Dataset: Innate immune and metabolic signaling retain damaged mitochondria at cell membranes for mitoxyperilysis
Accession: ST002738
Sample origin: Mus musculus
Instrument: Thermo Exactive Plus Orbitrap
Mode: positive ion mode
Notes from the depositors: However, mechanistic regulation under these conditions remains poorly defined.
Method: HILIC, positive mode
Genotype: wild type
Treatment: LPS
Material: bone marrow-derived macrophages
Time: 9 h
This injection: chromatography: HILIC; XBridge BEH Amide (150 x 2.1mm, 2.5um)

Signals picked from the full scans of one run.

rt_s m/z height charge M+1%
934 554.0557 8.5e5 - -
934 711.1238 7.2e5 - -
934 740.0427 7.1e5 - -
934 465.1161 6.8e5 - -
934 301.1101 6.1e5 - -
934 72.0807 6.0e5 - -
934 64.0159 5.6e5 - -
934 313.0659 5.2e5 - -
934 247.1023 4.9e5 - -
934 420.0141 4.8e5 - -
934 225.1206 4.6e5 - -
934 502.0173 4.2e5 - -
934 709.5268 3.1e5 - -
934 312.0397 3.1e5 - -
934 199.0938 2.4e5 - -
937 473.0516 3.1e6 - -
937 309.0459 2.8e6 - -
937 719.0596 2.0e6 - -
937 801.0622 1.7e6 - -
937 555.9552 1.6e6 - -
937 636.0585 1.4e6 - -
937 883.0646 1.0e6 - -
937 794.0116 1.0e6 - -
937 637.9577 9.5e5 - -
937 319.9753 7.6e5 - -
937 822.0420 7.5e5 - -
937 118.0861 7.1e5 - -
937 822.4890 5.2e5 - -
937 185.1807 5.2e5 - -
937 863.0410 4.8e5 - -
937 401.9783 4.1e5 - -
937 182.0811 3.1e5 - -
937 576.0381 3.1e5 - -
937 873.5305 3.0e5 2 73
937 729.9893 2.8e5 - -
939 709.9855 3.1e6 - -
939 752.5082 3.0e6 2 48
939 834.5122 2.9e6 1 13
939 793.5102 2.7e6 1 15
939 891.0005 2.2e6 - -
939 545.9814 2.2e6 - -
939 785.0056 2.1e6 - -
939 875.5129 2.0e6 1 28
939 711.5077 1.8e6 2 53
939 126.0218 1.7e6 - -
939 670.5074 1.5e6 - -
939 149.9995 1.5e6 - -
939 703.0029 1.3e6 - -
939 309.9467 1.3e6 - -
939 473.9529 1.2e6 - -
939 391.9495 1.1e6 - -
939 835.0139 1.1e6 - -
939 801.9631 1.1e6 - -
939 629.5057 9.6e5 - -
939 719.9605 8.9e5 - -
939 826.5092 7.6e5 - -
939 781.4872 7.2e5 - -
939 412.0320 6.5e5 - -
939 873.9910 6.4e5 - -
939 211.0121 6.4e5 - -
939 781.0378 6.4e5 - -
939 557.9522 5.8e5 - -
939 565.9836 5.7e5 - -
939 863.4895 4.5e5 - -
939 699.4847 4.2e5 - -
939 639.9546 4.1e5 - -
939 740.4876 3.6e5 - -
939 298.0211 2.7e5 - -
939 803.9599 2.5e5 - -
939 319.2599 2.1e5 - -
941 322.1016 2.7e6 1 12
941 309.0523 1.4e6 - -
941 404.1046 1.2e6 - -
941 876.0134 9.6e5 2 58
941 239.1612 3.5e5 - -
941 207.0988 3.0e5 - -
943 91.6218 9.3e5 - -
943 105.0204 4.5e5 - -
943 365.1649 3.5e5 - -
943 320.0030 2.8e5 - -
943 291.2286 2.0e5 - -
946 472.1133 2.9e6 - -
946 390.1100 2.7e6 - -
946 188.9993 1.7e6 - -
946 554.1156 1.7e6 - -
946 789.9925 1.5e6 - -
946 636.1184 7.7e5 - -
946 113.9635 2.3e5 - -
948 570.0483 3.0e6 1 20
948 488.0458 2.7e6 1 13
948 652.0509 2.0e6 1 21
948 406.0426 1.7e6 - -
948 734.0534 1.3e6 - -
948 748.9902 1.3e6 1 39
948 244.0785 1.0e6 - -
948 816.0561 8.8e5 - -
948 285.0549 8.7e5 - -
948 242.0369 7.7e5 - -
948 898.0584 6.5e5 - -
948 836.0082 5.9e5 2 52
948 829.5363 5.2e5 - -
948 366.1958 4.9e5 - -
948 846.0238 4.6e5 - -
948 747.5344 4.3e5 - -
948 666.0003 2.5e5 - -
948 792.0300 2.5e5 - -
948 795.5089 2.4e5 - -
948 514.6982 2.1e5 - -
948 611.0245 2.1e5 - -
950 193.1309 1.3e6 1 6
950 803.5198 5.2e5 - -
950 636.9736 4.8e5 - -
950 513.1266 4.4e5 - -
950 529.0225 3.2e5 - -
950 830.0048 2.9e5 - -
950 678.4758 2.8e5 - -
950 575.9653 2.5e5 - -
950 88.0756 2.4e5 - -
950 185.1414 2.3e5 - -
950 821.9732 2.2e5 - -
950 123.0027 2.1e5 - -
950 180.1592 2.0e5 - -
952 243.0945 3.2e6 1 13
952 720.5144 2.5e6 2 44
952 146.0187 1.4e6 - -
952 830.9945 1.2e6 - -
952 707.9899 8.2e5 - -
952 638.5119 7.3e5 2 41
952 268.8808 7.1e5 - -
952 213.1094 6.2e5 - -
952 397.0922 5.6e5 - -
952 315.0895 5.5e5 - -
952 682.0184 5.0e5 - -
952 211.1050 3.9e5 - -
952 754.0047 3.8e5 - -
952 251.1359 3.2e5 - -
952 84.1234 2.5e5 - -
952 791.4943 2.2e5 - -
952 581.9848 2.1e5 - -
955 233.0868 6.4e5 - -
955 561.0978 4.1e5 - -
955 82.0262 2.9e5 - -
955 643.1010 2.5e5 - -
955 292.9587 2.4e5 - -
957 638.0103 2.2e6 - -
957 91.6222 7.7e5 - -
957 584.9825 6.0e5 2 41
957 600.0174 5.4e5 - -
957 526.9623 3.1e5 - -
957 800.9800 2.8e5 - -
957 374.9619 2.3e5 - -
957 626.9871 2.1e5 - -
959 277.0887 1.7e6 - -
959 577.0445 1.3e6 - -
959 495.0422 1.3e6 - -
959 659.0471 1.1e6 - -
959 895.0092 8.3e5 - -
959 741.0500 8.2e5 - -
959 471.0426 7.8e5 - -
959 545.0177 6.6e5 - -
959 268.8829 6.4e5 - -
959 618.9899 6.1e5 - -
959 104.9642 4.1e5 - -
959 226.9874 4.0e5 - -
959 208.9769 3.8e5 - -
959 667.9885 3.5e5 - -
959 709.0212 3.5e5 - -
959 193.0833 3.3e5 - -
959 499.9825 3.1e5 - -
959 447.0193 2.5e5 - -
959 390.9928 2.4e5 - -
959 750.4910 2.4e5 - -
959 284.9714 2.2e5 - -
959 693.0266 2.1e5 - -
959 359.9592 2.1e5 - -
961 553.0466 3.1e6 1 14
961 881.0557 2.0e6 1 21
961 493.0248 1.8e6 - -
961 717.0503 1.8e6 - -
961 679.5127 1.8e6 - -
961 813.0067 1.5e6 - -
961 575.0276 1.4e6 - -
961 329.0185 1.4e6 - -
961 799.0530 1.3e6 - -
961 116.9921 1.2e6 - -
961 854.0065 1.2e6 2 55
961 772.0042 1.1e6 - -
961 821.0350 1.1e6 - -
961 731.0039 9.7e5 - -
961 690.0013 9.6e5 - -
961 657.0302 9.6e5 - -
961 411.0216 8.8e5 - -
961 739.0319 8.6e5 - -
961 126.9741 7.2e5 - -
961 269.1151 7.1e5 - -
961 463.0143 7.1e5 - -
961 780.0326 7.1e5 2 50
961 595.9737 6.2e5 - -
961 862.0356 6.2e5 - -
961 527.0071 5.7e5 - -
